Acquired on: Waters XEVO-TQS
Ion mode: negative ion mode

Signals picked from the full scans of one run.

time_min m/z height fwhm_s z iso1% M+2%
1.84 282.956 2.2e6 8 - - -
1.84 281.291 1.8e6 16 - - -
1.84 282.892 1.7e6 31 - - -
1.87 178.706 3.2e6 12 - - -
1.87 179.026 2.4e6 16 - - -
1.87 254.717 1.4e6 12 - - -
1.90 456.989 2.9e6 10 - - -
1.90 456.925 2.3e6 10 - - -
1.90 278.602 2.2e6 12 - - -
1.90 180.947 1.8e6 10 - - -
1.90 218.601 1.5e6 10 - - -
1.94 178.514 4.2e6 10 - - -
1.94 263.234 1.9e6 8 - - -
1.94 57.730 1.6e6 8 - - -
1.94 242.678 1.4e6 14 - - -
1.94 217.128 1.2e6 18 - - -
1.97 278.986 4.6e6 14 - - -
1.97 279.498 3.7e6 8 - - -
1.97 58.306 3.6e6 16 - - -
1.97 278.730 3.2e6 12 - - -
1.97 243.127 3.2e6 14 - - -
1.97 208.996 2.9e6 8 - - -
1.97 209.188 2.7e6 22 - - -
1.97 208.867 2.7e6 47 - - -
1.97 364.788 2.5e6 20 - - -
1.97 178.770 2.5e6 14 - - -
1.97 178.898 2.3e6 8 - - -
1.97 457.117 2.3e6 10 - - -
1.97 278.666 2.3e6 16 - - -
1.97 58.114 2.2e6 12 - - -
1.97 178.642 2.1e6 14 - - -
1.97 57.986 2.0e6 10 - - -
1.97 245.496 2.0e6 16 - - -
1.97 178.962 1.9e6 22 - - -
1.97 243.447 1.7e6 18 - - -
1.97 243.063 1.6e6 12 - - -
1.97 180.371 1.6e6 12 - - -
1.97 243.319 1.6e6 14 - - -
1.97 242.999 1.5e6 10 - - -
1.97 242.743 1.5e6 12 - - -
1.97 213.670 1.5e6 20 - - -
1.97 202.976 1.4e6 27 - - -
1.97 235.122 1.2e6 14 - - -
2.01 213.542 4.8e6 10 - - -
2.01 162.824 4.7e6 18 - - -
2.01 119.340 3.3e6 16 - - -
2.01 58.242 3.1e6 10 - - -
2.01 134.902 3.0e6 18 - - -
2.01 179.218 2.2e6 12 - - -
2.01 180.819 2.0e6 14 - - -
2.01 208.547 1.9e6 16 - - -
2.01 209.124 1.6e6 63 - - -
2.01 337.191 1.6e6 20 - - -
2.01 281.355 1.6e6 16 - - -
2.01 209.252 1.5e6 35 - - -
2.01 170.765 1.4e6 27 - - -
2.01 243.383 1.3e6 20 - - -
2.01 179.282 1.1e6 12 - - -
2.01 180.627 1.1e6 14 - - -
2.04 151.233 4.7e6 22 - - -
2.04 151.425 3.4e6 10 - - -
2.04 59.395 3.3e6 12 - - -
2.04 57.858 2.4e6 12 - - -
2.04 68.682 2.4e6 10 - - -
2.04 68.938 2.1e6 12 - - -
2.04 243.191 2.1e6 16 - - -
2.04 69.066 1.9e6 14 - - -
2.04 68.746 1.8e6 12 - - -
2.04 216.872 1.4e6 27 - - -
2.04 217.256 1.3e6 24 - - -
2.07 168.267 3.4e6 20 - - -
2.07 208.803 3.1e6 12 - - -
2.07 208.739 2.9e6 27 - - -
2.07 208.932 2.3e6 16 - - -
2.07 365.364 2.0e6 14 - - -
2.07 335.206 1.9e6 67 - - -
2.07 134.518 1.9e6 14 - - -
2.07 513.011 1.9e6 6 - - -
2.07 208.675 1.9e6 49 - - -
2.07 68.874 1.8e6 43 - - -
2.07 334.694 1.6e6 16 - - -
2.07 286.862 1.5e6 20 - - -
2.07 150.464 1.4e6 27 - - -
2.07 188.888 1.4e6 12 - - -
2.07 288.911 1.3e6 18 - - -
2.07 151.489 1.3e6 16 - - -
2.11 150.592 3.5e6 22 - - -
2.11 263.426 2.7e6 16 - - -
2.11 217.000 2.5e6 27 - - -
2.11 365.108 2.4e6 22 - - -
2.11 335.398 2.4e6 18 - - -
2.11 364.660 2.1e6 22 - - -
2.11 168.203 2.0e6 16 - - -
2.11 283.084 1.9e6 24 - - -
2.11 364.980 1.7e6 24 - - -
2.11 194.843 1.7e6 27 - - -
2.11 283.596 1.6e6 31 - - -
2.11 157.189 1.6e6 33 - - -
2.11 168.075 1.6e6 18 - - -
2.11 397.187 1.5e6 33 - - -
2.11 157.125 1.5e6 16 - - -
2.11 234.866 1.4e6 14 - - -
2.11 218.601 1.3e6 14 - - -
2.11 133.109 1.3e6 20 - - -
2.11 202.720 1.2e6 22 - - -
2.11 202.784 1.2e6 22 - - -
2.11 334.566 1.2e6 18 - - -
2.11 315.164 1.1e6 14 - - -
2.11 195.035 1.0e6 20 - - -
2.11 157.381 9.9e5 10 - - -
2.11 171.213 9.4e5 20 - - -
2.14 150.785 4.7e6 27 - - -
2.14 255.037 1.8e6 27 - - -
2.14 283.404 1.8e6 12 - - -
2.14 282.956 1.8e6 12 - - -
2.14 235.186 1.4e6 16 - - -
2.18 150.721 4.0e6 22 - - -
2.18 151.361 2.5e6 24 - - -
2.18 254.909 2.1e6 27 - - -
2.18 254.845 1.9e6 35 - - -
2.18 365.044 1.8e6 29 - - -
2.18 254.973 1.6e6 18 - - -
2.18 283.468 1.6e6 22 - - -
2.21 364.596 2.6e6 22 - - -
2.21 365.172 1.5e6 27 - - -
2.21 118.444 1.5e6 45 - - -
2.24 150.656 3.6e6 22 - - -
2.24 364.724 1.5e6 22 - - -
2.24 254.717 1.4e6 10 - - -
2.28 151.041 4.6e6 20 - - -
2.28 150.849 4.4e6 29 - - -
2.28 150.913 4.0e6 27 - - -
2.28 150.528 1.9e6 20 - - -
2.28 397.123 1.5e6 18 - - -
2.31 233.393 2.3e6 41 - - -
2.31 69.002 2.1e6 16 - - -
2.31 213.798 1.8e6 18 - - -
2.31 336.871 1.6e6 27 - - -
2.31 286.990 1.5e6 10 - - -
2.31 116.779 1.3e6 22 - - -
2.31 210.981 9.6e5 12 - - -
2.31 220.074 9.6e5 14 - - -
2.34 112.936 4.9e6 18 - - -
2.34 113.000 4.4e6 16 - - -
2.34 163.336 4.4e6 12 - - -
2.34 113.256 3.9e6 16 - - -
2.34 163.400 3.7e6 14 - - -
2.34 162.568 3.6e6 14 - - -
2.34 335.014 2.4e6 14 - - -
2.34 175.120 2.1e6 35 - - -
2.34 195.292 1.6e6 39 - - -
2.34 275.016 1.4e6 20 - - -
2.34 254.781 1.1e6 10 - - -
2.38 163.272 4.7e6 16 - - -
2.38 119.276 4.6e6 14 - - -
2.38 512.627 3.1e6 14 - - -
2.38 512.755 2.9e6 29 - - -
2.38 164.169 2.5e6 10 - - -
2.38 244.856 2.4e6 65 - - -
2.38 209.060 1.9e6 41 - - -
2.38 310.746 1.9e6 14 - - -
2.38 512.691 1.9e6 12 - - -
2.38 155.459 1.7e6 12 - - -
2.38 283.532 1.7e6 35 - - -
2.38 386.878 1.6e6 18 - - -
2.38 61.957 1.4e6 31 - - -
2.38 195.228 1.4e6 12 - - -
2.38 234.930 1.4e6 35 - - -
2.38 275.208 1.2e6 24 - - -
2.38 69.322 1.1e6 16 - - -
2.38 288.783 7.5e5 18 - - -
2.41 112.488 3.9e6 14 - - -
2.41 397.059 2.5e6 35 - - -
2.41 334.886 2.5e6 24 - - -
2.41 234.802 2.0e6 45 - - -
2.41 337.063 1.8e6 22 - - -
2.41 335.334 1.7e6 24 - - -
2.41 58.242 1.5e6 10 - - -
2.41 266.499 1.5e6 22 - - -
2.41 155.395 1.4e6 20 - - -
2.41 233.521 1.2e6 27 - - -
2.45 112.680 4.7e6 16 - - -
2.45 168.267 4.2e6 14 - - -
2.45 59.395 3.8e6 14 - - -
2.45 164.041 3.2e6 14 - - -
2.45 170.060 2.7e6 14 - - -
2.45 163.913 2.5e6 8 - - -
2.45 203.040 2.5e6 12 - - -
2.45 113.384 2.5e6 18 - - -
2.45 208.611 1.9e6 39 - - -
2.45 156.676 1.9e6 14 - - -
2.45 311.258 1.9e6 29 - - -
2.45 117.035 1.7e6 45 - - -
2.45 69.066 1.7e6 14 - - -
2.45 235.058 1.6e6 59 - - -
2.45 132.661 1.5e6 14 - - -
2.45 68.554 1.4e6 16 - - -
2.45 164.105 1.2e6 14 - - -
2.45 117.291 1.1e6 12 - - -
2.45 216.744 1.1e6 18 - - -
